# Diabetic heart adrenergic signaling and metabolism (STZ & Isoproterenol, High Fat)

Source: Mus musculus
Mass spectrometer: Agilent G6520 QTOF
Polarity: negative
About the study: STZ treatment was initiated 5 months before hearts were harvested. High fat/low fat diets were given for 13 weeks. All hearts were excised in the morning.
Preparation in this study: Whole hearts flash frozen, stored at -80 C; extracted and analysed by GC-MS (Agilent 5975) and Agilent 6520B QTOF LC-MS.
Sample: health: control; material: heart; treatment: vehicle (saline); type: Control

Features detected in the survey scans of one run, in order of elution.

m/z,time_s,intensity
274.041,926,1.4e3
122.961,927,1.5e3
444.220,927,8.3e2
515.265,928,9.6e2
470.239,929,1.4e3
307.064,931,9.6e2
828.964,932,1.5e3
286.898,932,1.1e3
347.079,932,8.0e2
503.255,934,9.3e2
236.849,936,1.4e3
489.261,937,1.4e3
488.260,937,9.4e2
78.954,938,1.8e3
407.265,938,1.5e3
218.025,939,1.1e3
693.950,939,8.0e2
96.964,940,2.9e3
122.975,940,2.7e3
242.069,940,2.5e3
503.256,940,1.1e3
132.929,940,1.0e3
95.956,941,1.2e3
146.036,941,9.6e2
282.239,941,9.3e2
308.064,942,1.1e3
167.027,942,1.1e3
152.004,942,8.5e2
487.265,943,2.4e3
344.018,943,1.6e3
328.044,943,1.4e3
472.235,943,8.2e2
145.054,944,9.3e2
513.278,945,1.1e3
194.896,945,1.0e3
248.962,945,9.3e2
444.222,946,8.1e2
244.048,947,1.1e3
272.078,948,9.4e2
325.013,949,1.6e3
255.064,949,1.4e3
280.226,951,1.2e3
122.970,953,1.5e3
449.273,953,9.3e2
256.224,954,1.1e3
258.909,960,1.5e3
327.008,961,8.6e2
603.940,963,1.5e3
501.248,963,1.0e3
449.276,963,1.0e3
714.142,965,1.3e3
116.951,966,1.5e3
292.880,966,8.5e2
249.021,967,9.1e2
841.939,969,1.4e3
174.946,969,1.0e3
274.041,971,1.4e3
156.931,971,8.3e2
916.439,972,1.5e3
78.954,973,3.2e3
959.945,973,1.1e3
177.961,973,9.1e2
161.985,974,1.3e3
282.240,974,8.4e2
197.959,975,1.2e3
447.259,975,9.3e2
247.030,977,2.0e3
327.011,977,9.6e2
938.972,977,9.5e2
345.075,979,1.7e3
880.921,979,8.4e2
489.259,980,1.5e3
461.255,982,1.6e3
959.944,982,1.0e3
249.026,982,8.7e2
513.277,983,9.0e2
325.014,984,1.8e3
292.883,986,9.8e2
116.949,987,9.5e2
463.255,991,8.7e2
292.878,993,1.1e3
196.895,993,9.1e2
280.224,994,1.3e3
156.936,994,1.2e3
345.076,998,1.2e3
938.967,998,9.0e2
714.141,999,1.5e3
282.237,1001,8.1e2
503.260,1005,8.1e2
635.331,1005,8.1e2
174.944,1006,9.1e2
461.260,1007,1.5e3
282.240,1011,8.6e2
325.008,1012,1.8e3
603.940,1012,1.4e3
325.011,1013,1.6e3
501.248,1014,8.6e2
449.274,1015,1.1e3
249.023,1018,9.3e2
116.951,1019,1.3e3
447.253,1020,8.9e2
256.224,1022,1.0e3
463.258,1024,8.8e2
287.899,1027,9.3e2
310.888,1029,9.2e2
390.239,1036,1.0e3
310.891,1039,9.9e2
461.255,1042,1.7e3
581.346,1042,9.2e2
463.254,1045,8.1e2
345.076,1047,1.2e3
470.236,1047,8.0e2
201.016,1048,8.6e2
247.032,1050,1.3e3
156.936,1051,1.0e3
503.257,1052,9.4e2
174.946,1053,1.1e3
435.265,1054,1.1e3
132.927,1054,9.1e2
194.899,1055,1.5e3
434.281,1056,1.0e3
463.259,1056,8.1e2
134.888,1057,1.0e3
408.265,1057,9.2e2
501.245,1057,8.1e2
408.267,1060,9.1e2
959.945,1062,9.5e2
173.949,1063,1.2e3
116.948,1065,1.3e3
327.010,1067,8.1e2
938.973,1069,8.7e2
134.885,1072,9.7e2
156.936,1073,1.1e3
247.033,1074,1.6e3
247.030,1075,1.4e3
1121.990,1077,8.8e2
196.895,1078,1.4e3
503.261,1078,9.7e2
390.239,1078,8.7e2
217.075,1080,1.6e3
280.224,1080,1.1e3
203.057,1081,1.1e3
364.875,1082,1.5e3
262.995,1082,8.3e2
489.261,1083,1.4e3
433.279,1084,3.1e3
214.905,1084,2.1e3
503.253,1084,8.6e2
229.073,1085,2.2e3
366.872,1085,9.7e2
239.025,1086,1.5e3
272.872,1086,8.6e2
257.914,1086,8.0e2
461.256,1087,1.9e3
310.888,1089,1.9e3
268.890,1090,1.1e3
463.017,1090,1.1e3
231.090,1090,9.1e2
272.080,1091,8.9e2
489.258,1092,1.2e3
408.267,1093,9.1e2
447.046,1094,1.4e3
254.042,1095,1.0e3
134.889,1096,8.2e2
292.879,1097,2.9e3
253.040,1098,4.4e3
327.009,1098,8.2e2
282.242,1098,8.0e2
231.088,1100,1.4e3
116.952,1100,9.5e2
134.886,1101,9.0e2
245.103,1102,2.2e3
210.921,1103,2.7e3
243.090,1103,1.0e3
391.139,1103,8.9e2
259.112,1104,9.3e2
288.897,1105,4.3e3
196.895,1105,1.5e3
247.034,1105,1.1e3
357.091,1105,1.1e3
256.225,1105,8.4e2
112.982,1105,8.1e2
174.947,1107,1.1e3
391.135,1107,1.0e3
310.889,1108,1.9e3
233.914,1109,3.6e3
155.939,1109,1.1e3
463.255,1109,1.0e3
194.902,1110,1.4e3
116.952,1110,1.1e3
312.891,1111,8.0e2
234.912,1112,3.2e3
377.121,1112,2.0e3
245.099,1112,1.7e3
287.900,1112,1.5e3
489.260,1112,1.2e3
325.012,1112,1.1e3
345.087,1112,9.7e2
407.265,1113,2.8e3
364.876,1113,1.6e3
